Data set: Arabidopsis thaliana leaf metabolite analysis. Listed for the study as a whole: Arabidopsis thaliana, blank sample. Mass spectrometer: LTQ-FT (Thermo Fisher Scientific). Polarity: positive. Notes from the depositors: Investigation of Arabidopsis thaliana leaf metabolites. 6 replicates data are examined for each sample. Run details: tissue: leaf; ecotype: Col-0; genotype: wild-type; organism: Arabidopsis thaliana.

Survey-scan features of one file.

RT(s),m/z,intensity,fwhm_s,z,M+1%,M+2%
48,265.954,2.3e4,3,-,-,-
49,814.989,6.5e3,11,-,-,-
50,267.951,2.5e4,11,-,-,-
50,570.325,2.1e4,14,-,-,-
50,625.276,1.7e4,38,-,-,-
53,269.948,8.1e3,10,-,-,-
56,309.993,6.6e3,26,-,-,-
60,1361.261,1.4e4,16,-,-,-
60,816.987,8.7e3,6,-,-,-
61,1118.723,1.3e4,31,-,-,-
61,1120.672,1.1e4,25,-,-,-
62,819.416,1.2e4,18,-,-,-
65,311.995,3.0e4,23,-,-,-
65,267.951,2.3e4,19,-,-,-
65,1185.647,8.3e3,15,1,87,-
65,222.948,5.6e3,7,-,-,-
65,809.410,3.8e3,6,-,-,-
66,307.996,7.8e3,24,-,-,-
66,810.970,4.6e3,8,-,-,-
67,267.951,1.6e4,5,-,-,-
68,570.827,9.6e3,8,-,-,-
68,1103.651,5.9e3,8,-,-,-
71,810.468,4.8e3,19,-,-,-
73,680.349,7.4e3,18,-,-,-
76,267.951,2.5e4,5,-,-,-
76,570.326,1.8e4,14,-,-,-
76,609.248,5.7e3,9,-,-,-
77,1101.646,4.0e4,5,-,-,-
77,1121.174,3.5e4,7,-,-,-
77,1103.654,1.0e4,7,-,-,-
78,818.980,9.7e3,7,-,-,-
79,609.264,4.0e4,29,1,42,-
79,311.996,3.4e4,8,-,-,-
79,570.829,1.3e4,8,-,-,-
79,811.392,1.1e4,7,-,-,-
79,280.006,7.4e3,14,-,-,-
79,810.369,5.6e3,8,-,-,-
79,609.324,5.7e3,10,-,-,-
80,269.948,9.3e3,29,-,-,-
80,235.181,8.5e3,52,-,-,-
82,265.954,2.4e4,11,-,-,-
82,1185.649,9.4e3,49,-,-,-
83,814.987,7.9e3,12,-,-,-
84,953.434,1.3e4,8,-,-,-
84,609.311,8.4e3,19,-,-,-
90,224.945,6.7e3,8,-,-,-
91,1118.721,1.1e4,6,-,-,-
91,1121.675,1.1e4,6,-,-,-
92,309.993,6.0e3,11,-,-,-
96,553.931,1.6e4,18,-,-,-
97,625.277,1.4e4,23,-,-,-
97,309.993,6.8e3,13,-,-,-
99,267.951,2.3e4,15,-,-,-
99,570.827,1.1e4,9,-,-,-
101,1255.512,1.3e4,9,-,-,-
101,224.945,7.4e3,13,-,-,-
101,1101.792,5.3e3,7,-,-,-
102,1120.672,1.0e4,9,-,-,-
102,810.467,6.0e3,13,-,-,-
102,222.948,4.4e3,15,-,-,-
104,626.345,9.9e3,13,-,-,-
104,609.311,6.8e3,13,-,-,-
105,810.360,6.8e3,6,-,-,-
105,811.889,4.3e3,10,-,-,-
107,1186.652,1.1e4,13,-,-,-
107,1103.650,8.9e3,11,-,-,-
107,810.842,5.3e3,4,-,-,-
109,311.996,2.6e4,3,-,-,-
110,1118.724,1.2e4,9,-,-,-
111,814.986,1.5e4,3,-,-,-
111,810.373,9.5e3,10,-,-,-
111,1142.659,8.6e3,12,-,-,-
112,1361.261,1.2e4,8,-,-,-
113,810.968,1.2e4,7,-,-,-
113,609.313,1.1e4,9,-,-,-
113,810.863,1.1e4,7,-,-,-
113,1123.625,1.1e4,7,-,-,-
116,553.596,4.1e4,11,-,-,-
116,810.889,2.7e4,46,-,-,-
117,265.954,2.4e4,14,-,-,-
119,307.996,8.9e3,6,-,-,-
119,309.993,5.3e3,11,-,-,-
121,235.180,7.3e3,6,-,-,-
122,609.235,4.0e3,9,-,-,-
124,1121.171,1.7e4,5,-,-,-
124,1361.764,1.4e4,19,-,-,-
125,311.995,2.8e4,13,-,-,-
128,1102.648,2.5e4,9,-,-,-
128,1124.633,6.0e3,14,-,-,-
132,810.876,1.1e4,4,-,-,-
134,608.269,1.6e4,11,-,-,-
134,307.995,4.1e3,6,-,-,-
135,1103.653,7.2e3,9,-,-,-
135,810.846,4.7e3,10,-,-,-
135,309.993,4.1e3,8,-,-,-
136,808.406,1.2e4,21,-,-,-
136,610.317,4.6e3,7,-,-,-
137,609.155,5.7e3,7,-,-,-
138,265.954,2.4e4,11,-,-,-
140,1120.672,9.1e3,11,-,-,-
140,269.948,8.2e3,11,-,-,-
140,609.315,5.8e3,11,-,-,-
143,1124.630,8.1e3,8,-,-,-
144,222.948,7.5e3,12,-,-,-
147,265.954,2.0e4,6,-,-,-
147,310.005,4.5e3,9,-,-,-
148,811.388,8.6e3,4,-,-,-
148,1139.592,7.8e3,6,-,-,-
149,307.996,8.6e3,6,-,-,-
150,267.951,2.5e4,13,-,-,-
150,810.467,5.7e3,13,-,-,-
154,307.996,1.2e4,4,-,-,-
154,309.993,9.0e3,25,-,-,-
155,265.955,2.1e4,5,-,-,-
155,609.306,1.4e4,5,-,-,-
156,608.268,1.6e4,30,-,-,-
156,311.001,1.4e4,13,-,-,-
156,570.828,1.1e4,9,-,-,-
156,830.902,4.9e3,9,-,-,-
157,810.867,8.0e3,19,-,-,-
161,222.948,6.3e3,5,-,-,-
162,311.995,3.2e4,21,-,-,-
162,814.987,8.5e3,6,-,-,-
163,269.948,1.1e4,13,-,-,-
163,819.419,1.0e4,9,-,-,-
163,235.181,1.0e4,9,-,-,-
164,265.955,1.8e4,4,-,-,-
165,267.953,6.7e3,14,-,-,-
166,1124.633,5.1e3,6,-,-,-
167,680.348,9.2e3,8,-,-,-
168,1118.722,1.9e4,12,-,-,-
171,1361.262,1.2e4,7,-,-,-
171,1103.648,5.3e3,8,-,-,-
174,1120.671,1.9e4,17,2,102,-
174,308.003,1.2e4,13,-,-,-
175,819.415,1.1e4,16,-,-,-
176,810.362,7.3e3,9,-,-,-
178,1255.512,5.3e3,6,-,-,-
179,235.181,9.9e3,16,-,-,-
179,821.404,6.6e3,11,-,-,-
180,1361.263,1.1e4,7,2,107,-
183,267.951,2.5e4,12,-,-,-
183,265.954,2.5e4,14,-,-,-
183,553.931,1.9e4,9,-,-,-
183,610.268,1.5e4,7,-,-,-
183,811.390,1.1e4,39,-,-,-
183,810.359,5.1e3,7,-,-,-
184,953.432,1.9e4,7,-,-,-
188,830.392,1.8e4,22,-,-,-
189,819.415,1.0e4,8,-,-,-
189,222.948,5.7e3,8,-,-,-
189,309.993,5.4e3,12,-,-,-
189,609.233,5.2e3,7,-,-,-
189,1120.671,1.1e4,7,-,-,-
192,609.311,8.1e3,31,-,-,-
193,265.954,2.1e4,8,-,-,-
193,612.291,5.9e3,9,-,-,-
193,307.996,5.2e3,8,-,-,-
195,810.889,2.8e4,29,-,-,-
195,570.326,2.3e4,11,-,-,-
195,625.276,1.5e4,43,-,-,-
195,811.392,1.3e4,3,-,-,-
195,626.345,1.1e4,28,-,-,-
195,269.948,9.4e3,28,-,-,-
196,1103.653,1.1e4,17,-,-,-
196,1123.626,8.1e3,8,-,-,-
196,810.869,5.3e3,9,-,-,-
198,267.952,6.0e3,8,-,-,-
202,1103.201,6.0e3,6,-,-,-
204,309.993,6.6e3,20,-,-,-
213,311.995,3.0e4,5,-,-,-
213,810.864,5.8e3,11,-,-,-
214,609.248,5.9e3,11,-,-,-
216,612.291,3.8e3,6,-,-,-
216,311.995,3.1e4,7,-,-,-
216,280.006,6.6e3,6,-,-,-
218,819.416,9.4e3,7,-,-,-
218,1186.652,5.2e3,5,-,-,-
220,1123.625,6.8e3,19,-,-,-
223,267.953,5.2e3,5,-,-,-
225,680.348,7.8e3,16,-,-,-
227,819.415,9.6e3,4,-,-,-
229,1103.650,8.1e3,17,-,-,-
229,810.858,6.6e3,8,-,-,-
229,307.995,7.3e3,11,-,-,-
233,680.347,8.3e3,7,-,-,-
234,1139.597,8.2e3,6,-,-,-
236,267.951,2.7e4,27,-,-,-
236,307.996,6.1e3,13,-,-,-
237,811.390,8.5e3,28,-,-,-
238,308.002,3.9e4,4,-,-,-
239,224.945,6.3e3,12,-,-,-
239,810.360,5.6e3,7,2,96,-
241,1121.673,1.3e4,19,-,-,-
241,626.345,1.0e4,9,-,-,-
241,1105.711,8.4e3,6,-,-,-
241,609.311,4.6e3,15,-,-,-
242,810.464,7.7e3,7,-,-,-
244,608.268,2.0e4,12,-,-,-
244,830.393,1.4e4,46,-,-,-
